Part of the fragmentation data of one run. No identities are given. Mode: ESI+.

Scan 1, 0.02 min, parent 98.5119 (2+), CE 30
{56.943, 1343}
{57.935, 1512}
{71.050, 1293}
{72.937, 3699}
{79.054, 2977}
{81.070, 10000}
{87.004, 3659}
{90.948, 1408}
{113.964, 2721}
{131.974, 1769}

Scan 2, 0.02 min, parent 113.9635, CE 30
{58.641, 8164}
{70.597, 10000}
{76.017, 9160}

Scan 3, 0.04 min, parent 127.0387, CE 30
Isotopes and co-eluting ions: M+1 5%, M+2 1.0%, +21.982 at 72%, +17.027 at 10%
{70.915, 10000}
{88.928, 7046}
{108.363, 7397}
{121.171, 6616}

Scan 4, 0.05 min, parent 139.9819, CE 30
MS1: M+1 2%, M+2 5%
{80.945, 2084}
{111.968, 1370}
{116.966, 10000}
{139.982, 7046}

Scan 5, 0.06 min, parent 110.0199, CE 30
{58.843, 8115}
{83.874, 7319}
{97.424, 10000}

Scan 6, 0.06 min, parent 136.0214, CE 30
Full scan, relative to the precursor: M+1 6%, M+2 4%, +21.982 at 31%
{53.921, 2324}
{79.058, 2094}
{109.921, 2350}
{136.021, 10000}

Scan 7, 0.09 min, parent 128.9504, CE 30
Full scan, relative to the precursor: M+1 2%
{50.365, 8779}
{51.088, 10000}
{69.165, 9058}
{70.596, 8945}
{74.432, 9180}

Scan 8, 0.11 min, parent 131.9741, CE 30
{56.529, 5449}
{68.239, 5327}
{69.073, 5903}
{72.938, 8892}
{78.702, 5776}
{113.964, 10000}

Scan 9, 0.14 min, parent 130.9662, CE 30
{50.620, 6133}
{52.821, 5942}
{64.377, 7061}
{70.961, 10000}
{72.818, 7036}
{72.937, 7676}
{88.607, 7031}
{103.174, 6685}

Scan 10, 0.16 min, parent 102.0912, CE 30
{50.069, 7534}
{53.459, 8184}
{70.295, 9297}
{71.282, 8457}
{95.245, 10000}
{100.122, 8589}

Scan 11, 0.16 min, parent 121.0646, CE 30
{59.415, 10000}
{62.713, 9399}
{72.343, 8271}
{76.532, 8281}
{91.553, 8867}
{112.488, 8652}

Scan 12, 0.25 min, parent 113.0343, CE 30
{57.941, 8618}
{77.267, 10000}

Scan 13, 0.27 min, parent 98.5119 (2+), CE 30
{55.055, 1332}
{56.943, 1389}
{57.935, 1756}
{72.937, 3012}
{79.054, 3392}
{81.070, 10000}
{87.004, 3577}
{90.948, 1346}
{113.963, 2928}
{131.974, 1365}

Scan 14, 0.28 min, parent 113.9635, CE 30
{56.047, 4634}
{59.027, 5332}
{69.828, 10000}
{86.321, 5557}
{97.427, 7183}
{106.836, 4871}

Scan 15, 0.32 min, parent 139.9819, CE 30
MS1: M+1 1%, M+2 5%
{52.524, 1288}
{71.149, 1428}
{78.439, 1530}
{80.945, 1829}
{94.431, 1582}
{106.379, 1495}
{116.966, 10000}
{139.982, 6577}

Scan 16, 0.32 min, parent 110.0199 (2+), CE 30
{56.460, 7183}
{57.814, 6416}
{59.988, 6157}
{67.508, 6035}
{70.448, 7119}
{70.451, 10000}
{77.350, 6250}
{97.426, 5952}
{181.300, 6294}
{185.336, 6113}

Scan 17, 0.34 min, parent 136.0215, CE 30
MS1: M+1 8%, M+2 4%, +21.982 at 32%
{69.772, 6235}
{75.532, 3533}
{83.276, 3525}
{89.163, 3430}
{97.426, 6621}
{104.128, 3923}
{136.022, 10000}

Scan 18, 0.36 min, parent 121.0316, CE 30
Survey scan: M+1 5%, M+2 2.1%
{97.425, 10000}
{107.761, 9058}

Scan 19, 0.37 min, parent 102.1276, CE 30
{68.626, 10000}

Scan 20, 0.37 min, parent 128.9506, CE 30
{58.110, 2277}
{64.814, 2468}
{68.238, 6265}
{68.242, 10000}
{69.758, 2460}
{94.745, 2722}
{97.423, 6196}
{97.428, 4463}

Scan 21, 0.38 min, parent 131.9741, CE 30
{56.894, 8237}
{72.938, 10000}
{100.869, 7173}
{131.974, 9238}

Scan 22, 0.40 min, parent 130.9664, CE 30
{57.670, 8677}
{70.962, 10000}
{73.646, 9653}
{113.317, 9531}
{119.795, 8994}

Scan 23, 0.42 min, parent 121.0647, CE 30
{79.157, 9282}
{95.099, 10000}

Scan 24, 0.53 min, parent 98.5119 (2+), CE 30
{55.055, 1202}
{56.943, 1207}
{57.935, 1759}
{72.938, 2871}
{79.054, 2976}
{81.070, 10000}
{87.004, 2664}
{97.009, 1461}
{113.964, 1994}
{131.974, 1546}

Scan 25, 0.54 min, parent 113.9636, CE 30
{69.828, 10000}
{97.423, 9790}

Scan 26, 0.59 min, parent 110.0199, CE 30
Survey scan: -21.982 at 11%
{59.444, 6475}
{69.621, 10000}
{75.461, 5376}
{97.424, 6528}

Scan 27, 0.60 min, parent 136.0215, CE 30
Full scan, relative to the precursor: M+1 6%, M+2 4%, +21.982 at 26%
{52.142, 3403}
{55.876, 2766}
{61.118, 3257}
{69.771, 5874}
{107.338, 3074}
{111.002, 3340}
{136.022, 10000}

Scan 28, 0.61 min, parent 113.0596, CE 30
{54.993, 8599}
{58.299, 8008}
{58.652, 8828}
{59.975, 10000}
{64.162, 9272}
{82.039, 9351}
{83.195, 8687}
{92.650, 9326}
{105.652, 9067}

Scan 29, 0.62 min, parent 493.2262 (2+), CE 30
{84.081, 999}
{86.060, 3738}
{110.071, 4331}
{225.098, 1279}
{226.101, 1193}
{260.160, 1459}
{373.208, 1388}
{412.200, 4678}
{412.704, 2396}
{493.228, 10000}

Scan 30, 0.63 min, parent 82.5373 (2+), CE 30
{62.024, 984}
{71.030, 10000}
{71.530, 1550}
{72.028, 571}
{80.035, 696}
{82.537, 2104}
{100.024, 1558}
{118.035, 468}

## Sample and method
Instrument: Thermo Scientific Q Exactive Plus
